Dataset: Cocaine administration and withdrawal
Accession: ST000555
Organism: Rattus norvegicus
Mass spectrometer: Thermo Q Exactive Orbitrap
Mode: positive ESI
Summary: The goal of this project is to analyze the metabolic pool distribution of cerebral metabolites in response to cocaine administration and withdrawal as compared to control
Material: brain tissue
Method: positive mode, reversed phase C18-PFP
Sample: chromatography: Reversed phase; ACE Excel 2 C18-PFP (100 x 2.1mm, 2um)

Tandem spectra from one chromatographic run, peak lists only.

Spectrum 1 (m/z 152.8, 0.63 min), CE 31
> 81.4	9
> 84.9	14
> 95.0	6
> 107.3	9
> 108.4	7
> 111.2	7
> 116.2	10
> 124.2	100
> 125.0	87
> 134.2	34
> 135.3	12

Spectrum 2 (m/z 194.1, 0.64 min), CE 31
> 125.0	100
> 126.2	2
> 127.0	4
> 137.0	9
> 147.9	6
> 176.2	17

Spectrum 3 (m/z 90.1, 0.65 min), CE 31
> 72.1	100

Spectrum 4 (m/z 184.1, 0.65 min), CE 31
> 60.1	14
> 71.2	2
> 86.2	100
> 87.1	4
> 125.0	29
> 166.2	4

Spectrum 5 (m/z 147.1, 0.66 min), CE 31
> 130.1	100

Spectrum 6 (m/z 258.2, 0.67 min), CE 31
> 104.1	100

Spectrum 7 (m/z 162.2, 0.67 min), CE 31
> 60.1	95
> 61.2	3
> 85.2	5
> 102.2	30
> 103.2	100
> 104.2	4

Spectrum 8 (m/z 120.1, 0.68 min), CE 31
> 74.1	96
> 102.1	100

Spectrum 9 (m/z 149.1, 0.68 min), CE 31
> 102.1	18
> 130.1	100
> 131.1	13

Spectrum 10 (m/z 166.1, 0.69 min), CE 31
> 56.1	6
> 74.1	36
> 75.1	100
> 102.1	4
> 120.1	3
> 131.1	7
> 148.0	7
> 149.0	81

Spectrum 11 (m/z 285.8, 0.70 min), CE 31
> 156.1	3
> 268.0	100

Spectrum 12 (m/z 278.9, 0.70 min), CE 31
> 134.1	2
> 145.2	3
> 204.6	3
> 221.2	10
> 225.0	3
> 226.1	3
> 243.0	22
> 244.1	4
> 260.9	100

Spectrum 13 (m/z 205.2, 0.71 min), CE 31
> 169.9	42
> 186.1	14
> 187.1	100
> 188.0	3

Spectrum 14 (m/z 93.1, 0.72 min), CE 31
> 57.1	7
> 75.2	100

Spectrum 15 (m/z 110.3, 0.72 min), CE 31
> 67.1	4
> 81.3	5
> 82.2	9
> 83.2	4
> 93.1	100
> 101.3	4
> 110.1	2

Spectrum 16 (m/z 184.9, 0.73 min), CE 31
> 75.1	3
> 86.1	4
> 93.1	100

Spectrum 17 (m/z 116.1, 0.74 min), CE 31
> 70.1	100

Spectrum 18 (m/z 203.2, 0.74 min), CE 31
> 70.1	5
> 88.1	35
> 115.3	5
> 116.1	52
> 133.2	3
> 158.1	100
> 159.2	6
> 172.0	4
> 185.2	5
> 186.1	2

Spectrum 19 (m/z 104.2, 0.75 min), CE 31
> 58.1	20
> 86.2	100
> 104.3	2

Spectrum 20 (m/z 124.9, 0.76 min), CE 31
> 57.3	4
> 58.4	6
> 68.0	11
> 69.1	15
> 70.2	3
> 79.2	3
> 80.5	4
> 81.1	46
> 82.2	20
> 84.1	6
> 93.5	3
> 94.2	5
> 95.9	35
> 97.0	100
> 98.2	3
> 106.1	30
> 107.2	69
> 108.2	18
> 109.1	7
> 125.1	13

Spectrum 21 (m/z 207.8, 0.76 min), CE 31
> 88.2	12
> 104.2	7
> 105.1	7
> 109.2	10
> 123.2	6
> 132.1	6
> 133.1	55
> 134.2	21
> 144.2	7
> 147.1	15
> 151.1	16
> 159.0	10
> 160.1	6
> 161.2	23
> 162.1	39
> 163.1	12
> 164.2	39
> 165.1	10
> 166.0	8
> 167.3	6
> 171.1	17
> 172.0	7
> 179.1	30
> 180.2	6
> 189.1	100
> 190.1	52
> 191.0	16
> 198.9	6

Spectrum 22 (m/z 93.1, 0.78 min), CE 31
> 57.1	7
> 75.2	100

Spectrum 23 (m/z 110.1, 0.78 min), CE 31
> 67.2	5
> 81.2	9
> 82.2	3
> 93.1	100
> 101.1	42

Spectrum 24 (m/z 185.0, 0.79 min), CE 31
> 75.1	5
> 86.1	6
> 93.1	100
> 110.1	5
> 139.2	2
> 167.1	7

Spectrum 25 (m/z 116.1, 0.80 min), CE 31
> 70.1	100

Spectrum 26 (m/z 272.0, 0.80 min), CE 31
> 93.2	6
> 254.4	13
> 255.0	100

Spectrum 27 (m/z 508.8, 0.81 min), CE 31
> 171.0	2
> 228.1	2
> 254.9	100
> 272.1	2
> 324.9	6
> 346.3	13
> 347.0	4
> 381.9	5
> 399.6	2
> 416.0	7
> 416.7	43
> 489.4	2

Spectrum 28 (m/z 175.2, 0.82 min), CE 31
> 70.2	3
> 112.1	100
> 115.2	3
> 116.2	2
> 129.0	77
> 157.0	26
> 158.2	3

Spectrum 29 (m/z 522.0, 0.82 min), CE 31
> 325.0	65
> 342.8	7
> 484.9	2
> 485.8	11
> 486.6	100
> 504.1	2
> 504.7	6

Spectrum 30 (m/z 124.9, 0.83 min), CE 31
> 57.1	3
> 62.0	2
> 67.9	14
> 69.2	10
> 79.1	4
> 80.4	6
> 81.1	24
> 82.2	12
> 83.0	6
> 94.0	3
> 95.1	5
> 96.1	25
> 97.1	49
> 98.1	4
> 101.2	2
> 106.1	35
> 107.1	100
> 108.2	21
> 109.1	3
> 125.3	14

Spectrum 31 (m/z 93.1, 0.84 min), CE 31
> 57.1	8
> 75.1	100

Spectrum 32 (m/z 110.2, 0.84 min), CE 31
> 67.1	6
> 68.2	2
> 80.9	3
> 82.2	3
> 93.0	100

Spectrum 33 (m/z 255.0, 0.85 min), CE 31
> 123.2	100

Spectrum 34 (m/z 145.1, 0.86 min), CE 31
> 85.1	100
> 86.1	7
> 99.1	8
> 103.2	5
> 127.1	68

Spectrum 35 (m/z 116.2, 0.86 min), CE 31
> 70.1	100
> 84.1	3

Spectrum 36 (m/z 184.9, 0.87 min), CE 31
> 60.2	14
> 84.1	8
> 85.3	8
> 86.2	90
> 93.1	19
> 94.2	16
> 109.1	9
> 110.2	100
> 112.2	11
> 114.2	31
> 125.1	36
> 128.2	17
> 129.2	10
> 138.2	33
> 139.2	33
> 140.1	14
> 141.0	25
> 142.1	8
> 143.1	8
> 152.2	9
> 153.6	21
> 156.1	35
> 157.2	32
> 166.1	87
> 167.1	97
> 168.0	24
> 175.5	8
> 177.2	10

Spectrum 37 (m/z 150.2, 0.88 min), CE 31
> 61.2	3
> 83.0	6
> 84.2	4
> 87.1	3
> 90.1	3
> 91.1	3
> 94.1	2
> 100.1	4
> 102.5	10
> 103.2	14
> 104.2	17
> 105.2	3
> 107.2	6
> 108.8	14
> 109.4	4
> 110.3	5
> 117.0	2
> 118.0	6
> 121.2	15
> 122.4	23
> 123.2	41
> 130.2	3
> 131.1	88
> 132.1	100
> 133.2	59
> 134.2	4
> 134.9	11
> 150.2	70

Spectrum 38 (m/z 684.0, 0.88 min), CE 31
> 325.0	25
> 341.2	5
> 342.9	4
> 356.3	3
> 429.1	8
> 485.8	16
> 486.6	100
> 503.9	5
> 504.7	7
> 644.9	2
> 646.9	2
> 648.5	43
> 666.1	10
> 666.8	27

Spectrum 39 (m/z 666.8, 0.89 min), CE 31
> 325.2	100
> 398.0	37
> 443.3	16
> 462.0	29
> 486.0	8
> 486.6	15
> 550.3	18
> 565.6	48
> 647.3	17
> 648.2	38
> 649.0	36

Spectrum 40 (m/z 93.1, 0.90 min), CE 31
> 57.1	7
> 75.2	100

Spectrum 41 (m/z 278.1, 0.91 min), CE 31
> 260.1	100

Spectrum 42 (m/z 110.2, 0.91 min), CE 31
> 67.2	17
> 81.3	9
> 82.1	8
> 83.1	15
> 84.1	2
> 93.1	100
> 110.6	4

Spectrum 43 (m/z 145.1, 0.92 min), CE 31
> 85.1	100
> 86.1	6
> 99.2	9
> 103.2	4
> 127.1	65

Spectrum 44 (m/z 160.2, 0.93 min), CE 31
> 55.2	2
> 60.1	70
> 83.1	7
> 101.1	100
> 102.1	5
> 142.0	2

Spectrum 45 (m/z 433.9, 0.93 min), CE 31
> 254.4	5
> 255.0	37
> 305.1	2
> 318.3	2
> 324.8	32
> 353.2	7
> 415.4	11
> 416.2	18
> 416.8	100
> 417.5	2

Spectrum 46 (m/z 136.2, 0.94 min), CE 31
> 57.3	1
> 72.1	2
> 76.0	8
> 79.2	2
> 81.1	1
> 89.2	35
> 90.2	9
> 91.2	2
> 93.1	26
> 94.1	2
> 95.1	5
> 98.9	2
> 100.0	3
> 107.1	46
> 108.2	12
> 109.0	3
> 113.7	5
> 117.1	6
> 118.0	26
> 119.1	16
> 121.1	1
> 127.9	3
> 136.1	100

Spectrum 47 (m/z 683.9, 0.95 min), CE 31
> 288.9	2
> 324.3	7
> 325.0	43
> 429.1	4
> 485.9	14
> 486.7	100
> 504.4	4
> 648.1	9
> 648.8	41
> 666.7	11

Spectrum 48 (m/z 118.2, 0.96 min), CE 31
> 72.2	100

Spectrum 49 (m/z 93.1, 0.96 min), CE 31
> 57.1	9
> 75.1	100

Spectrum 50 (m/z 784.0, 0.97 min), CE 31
> 270.9	6
> 289.1	5
> 324.9	100
> 342.9	2
> 486.0	14
> 486.7	75
> 504.6	7
> 648.6	18
> 666.9	6

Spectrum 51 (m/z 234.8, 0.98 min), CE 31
> 72.1	2
> 118.1	100
> 179.2	3
> 216.9	10
